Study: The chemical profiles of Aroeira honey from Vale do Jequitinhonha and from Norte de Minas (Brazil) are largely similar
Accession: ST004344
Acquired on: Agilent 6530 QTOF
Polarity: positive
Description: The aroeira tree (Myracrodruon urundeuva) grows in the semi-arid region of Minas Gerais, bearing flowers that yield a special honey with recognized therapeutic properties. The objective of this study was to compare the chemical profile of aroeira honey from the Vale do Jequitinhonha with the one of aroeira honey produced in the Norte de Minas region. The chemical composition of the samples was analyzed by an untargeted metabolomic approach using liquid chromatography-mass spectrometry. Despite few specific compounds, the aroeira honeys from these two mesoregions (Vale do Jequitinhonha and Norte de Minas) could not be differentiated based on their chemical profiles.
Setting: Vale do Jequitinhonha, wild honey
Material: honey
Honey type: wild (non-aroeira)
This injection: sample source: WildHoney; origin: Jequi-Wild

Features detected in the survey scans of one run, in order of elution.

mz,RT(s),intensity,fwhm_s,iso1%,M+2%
515.148,155,1.7e3,7,-,-
490.159,155,1.6e3,8,-,-
920.278,155,1.4e3,9,-,-
1027.804,155,1.1e3,5,-,-
1271.391,155,1.1e3,3,121,-
138.057,156,2.5e3,5,-,-
435.637,156,2.5e3,13,-,-
436.135,156,2.3e3,10,-,-
947.280,156,1.4e3,6,-,-
858.764,156,1.2e3,6,-,-
534.152,156,9.8e2,6,-,-
1109.342,156,3.3e3,6,91,-
858.263,156,3.2e3,10,-,-
331.061,156,2.5e3,16,-,-
376.163,156,2.0e3,11,-,-
1036.304,157,3.3e3,4,94,-
132.102,157,2.9e3,3,-,-
270.099,157,2.8e3,8,-,-
1020.323,157,2.5e3,6,90,-
452.113,157,2.1e3,11,-,-
1280.401,157,2.0e3,3,97,-
1117.335,157,1.9e3,4,78,-
453.098,157,9.7e2,4,-,-
257.147,158,3.0e3,3,-,-
602.227,158,1.7e3,2,-,-
119.124,158,1.7e3,3,-,-
644.236,158,3.4e3,4,24,-
1031.322,158,2.5e3,4,55,40
1047.289,158,1.8e3,6,-,-
901.216,159,2.2e3,6,-,-
163.115,159,1.8e3,3,-,-
374.144,159,1.5e3,3,-,-
241.944,159,1.3e3,11,-,-
885.244,159,1.1e3,3,-,-
375.177,159,3.9e3,3,-,-
301.049,159,1.6e3,9,-,-
548.153,159,1.5e3,6,-,-
324.128,160,3.2e3,6,-,-
358.149,160,3.0e3,5,-,-
369.031,160,1.6e3,16,-,-
595.075,160,1.2e3,7,-,-
549.144,160,1.1e3,3,-,-
423.075,160,1.1e3,3,-,-
281.573,160,3.2e3,15,-,-
289.002,160,3.1e3,14,-,-
577.112,160,2.4e3,5,-,-
273.075,160,2.1e3,4,-,-
183.050,160,1.9e3,4,-,-
511.123,160,1.5e3,4,-,-
280.132,160,1.5e3,3,-,-
439.052,160,1.2e3,7,-,-
382.136,161,3.3e3,4,-,-
508.164,161,3.0e3,24,-,-
300.109,161,2.7e3,4,-,-
395.105,161,2.3e3,3,-,-
649.130,161,1.7e3,4,-,-
283.039,161,1.5e3,16,-,-
287.124,161,1.4e3,4,-,-
404.155,161,1.2e3,2,-,-
497.147,161,3.3e3,5,-,-
106.065,161,3.1e3,3,-,-
305.135,161,3.1e3,2,-,-
158.118,161,3.0e3,3,-,-
540.228,161,2.9e3,6,40,-
389.118,161,2.8e3,7,-,-
323.146,161,2.3e3,2,-,-
348.130,161,2.3e3,5,-,-
350.126,161,2.3e3,6,-,-
558.239,161,2.2e3,4,-,-
288.141,161,2.2e3,6,-,-
353.153,161,2.1e3,2,-,-
124.040,161,2.1e3,3,-,-
394.170,161,2.0e3,7,-,-
344.134,161,1.8e3,5,-,-
322.150,161,1.8e3,4,-,-
170.081,161,1.7e3,5,-,-
124.996,161,1.6e3,4,-,-
276.145,161,1.6e3,4,-,-
432.151,161,1.5e3,8,-,-
470.185,161,1.5e3,4,-,-
122.096,161,1.4e3,4,-,-
441.174,161,1.4e3,6,-,-
445.119,161,1.4e3,9,-,-
481.115,161,1.3e3,16,-,-
374.104,161,1.2e3,3,-,-
161.060,161,1.2e3,7,-,-
336.162,161,9.8e2,4,-,-
188.092,162,4.0e3,5,-,-
169.061,162,3.8e3,5,-,-
511.173,162,3.4e3,6,-,-
597.186,162,2.6e3,4,47,-
345.104,162,2.6e3,6,-,-
379.034,162,2.0e3,10,-,-
849.275,162,1.9e3,4,-,-
318.153,162,1.8e3,4,-,-
117.054,162,1.7e3,11,-,-
455.126,162,1.6e3,4,-,-
130.050,162,1.5e3,3,-,-
263.563,162,1.4e3,8,-,-
625.122,162,1.2e3,5,-,-
152.069,162,1.2e3,4,-,-
322.116,162,1.2e3,3,-,-
523.211,162,1.1e3,5,-,-
126.091,162,3.6e3,4,-,-
158.081,162,3.3e3,7,-,-
110.060,162,2.3e3,5,-,-
657.071,162,2.0e3,7,-,-
156.102,162,1.9e3,3,-,-
450.155,162,1.9e3,6,-,-
337.024,162,1.9e3,7,-,-
129.070,162,1.9e3,5,-,-
264.144,162,1.5e3,9,-,-
182.081,162,1.3e3,4,-,-
200.092,162,1.3e3,6,-,-
453.101,162,1.3e3,6,-,-
273.031,162,1.3e3,9,-,-
549.096,162,1.3e3,10,-,-
244.944,162,1.2e3,4,-,-
122.060,162,1.2e3,25,-,-
261.029,163,4.0e3,8,-,-
112.076,163,3.5e3,11,-,-
579.101,163,3.4e3,11,-,-
247.040,163,3.4e3,13,-,-
293.172,163,2.9e3,4,-,-
275.992,163,1.5e3,6,-,-
526.150,163,1.5e3,9,-,-
136.039,163,1.3e3,6,-,-
423.082,163,1.2e3,5,-,-
116.047,163,3.9e3,7,-,-
307.012,163,3.4e3,16,-,-
184.095,163,3.0e3,6,-,-
502.152,163,2.9e3,4,-,-
526.211,163,2.9e3,3,-,-
245.052,163,2.2e3,9,-,-
641.099,163,2.1e3,13,-,-
361.587,163,1.8e3,11,-,-
137.018,163,1.6e3,17,-,-
307.101,163,1.5e3,11,-,-
192.042,163,1.4e3,5,-,-
211.017,163,1.4e3,12,-,-
387.040,163,1.2e3,7,-,-
152.986,164,2.9e3,22,-,-
103.063,164,2.9e3,5,-,-
199.032,164,2.7e3,4,-,-
277.049,164,2.7e3,16,-,-
167.022,164,2.6e3,8,-,-
323.217,164,2.4e3,4,-,-
723.189,164,1.8e3,8,-,-
279.040,164,1.7e3,4,-,-
740.166,164,1.5e3,11,-,-
190.031,164,1.4e3,5,-,-
196.097,164,1.4e3,7,-,-
200.128,164,1.4e3,9,-,-
371.086,164,1.4e3,6,-,-
156.022,164,9.5e2,5,-,-
187.019,164,3.8e3,25,-,-
234.990,164,2.9e3,10,-,-
219.018,164,2.9e3,28,-,-
759.161,164,2.7e3,5,38,53
433.020,164,2.6e3,19,-,-
821.159,164,1.6e3,4,-,-
152.025,164,1.5e3,4,-,-
479.047,164,1.5e3,4,-,-
441.092,164,1.2e3,15,-,-
182.997,165,3.6e3,21,-,-
198.969,165,3.3e3,10,-,-
279.070,165,2.1e3,7,-,-
205.031,165,1.7e3,11,-,-
213.006,165,1.4e3,8,-,-
293.047,165,1.2e3,4,-,-
273.026,165,1.2e3,4,-,-
265.055,165,1.1e3,5,-,-
132.097,165,1.1e3,6,-,-
257.055,165,1.1e3,5,-,-
313.050,165,1.0e3,11,-,-
124.992,165,2.7e3,23,-,-
435.057,165,2.4e3,7,-,-
240.943,165,2.4e3,38,-,-
229.029,165,2.3e3,19,-,-
597.108,165,1.8e3,12,-,-
593.104,165,1.6e3,11,-,-
116.975,165,1.6e3,4,-,-
311.004,165,1.5e3,4,-,-
332.965,165,1.5e3,11,-,-
244.940,165,1.5e3,5,-,-
252.957,165,1.4e3,10,-,-
123.043,165,1.3e3,5,-,-
310.149,165,1.3e3,11,-,-
545.131,165,1.2e3,3,-,-
208.043,165,1.1e3,4,-,-
425.107,165,1.1e3,4,-,-
320.066,165,9.7e2,2,-,-
199.035,166,2.8e3,10,-,-
240.944,166,2.2e3,9,-,-
265.023,166,1.9e3,5,-,-
295.012,166,1.8e3,12,-,-
243.017,166,1.8e3,10,-,-
561.145,166,1.5e3,9,-,-
581.099,166,1.2e3,12,-,-
136.991,166,1.1e3,6,-,-
